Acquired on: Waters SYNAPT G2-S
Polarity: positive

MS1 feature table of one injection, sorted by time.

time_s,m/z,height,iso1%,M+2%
10,97.967,5.8e2,-,-
16,97.968,6.5e2,10,-
20,141.957,6.1e2,-,-
23,137.987,6.7e2,-,-
24,131.929,5.5e2,-,-
34,137.986,8.3e2,-,-
58,113.963,3.3e3,8,-
58,97.968,2.3e3,-,-
58,141.957,1.5e3,12,8
58,72.937,8.5e2,-,-
58,214.914,8.4e2,-,-
58,133.926,7.8e2,-,-
58,125.985,7.2e2,-,-
59,131.929,2.0e3,-,-
59,139.987,6.8e2,-,-
59,84.959,1.8e3,-,-
59,230.887,9.3e2,-,-
59,137.986,1.2e3,-,-
59,214.917,7.8e2,-,-
59,98.961,8.4e2,-,-
64,90.976,1.1e3,-,-
64,216.920,6.8e2,-,-
64,226.949,1.5e3,-,-
64,288.918,6.8e2,-,-
67,97.968,7.5e2,-,-
68,102.127,1.7e3,14,-
75,97.968,5.5e2,-,-
80,104.999,7.1e2,-,-
88,130.064,2.9e4,9,1
91,131.929,5.6e2,-,-
99,97.968,6.1e2,-,-
114,137.986,7.5e2,-,-
119,264.019,8.7e2,-,-
143,131.929,5.9e2,-,-
146,137.986,6.5e2,-,-
151,137.987,6.1e2,-,-
152,97.968,6.0e2,-,-
155,131.929,6.7e2,-,-
165,137.987,6.9e2,-,-
167,97.968,6.2e2,-,-
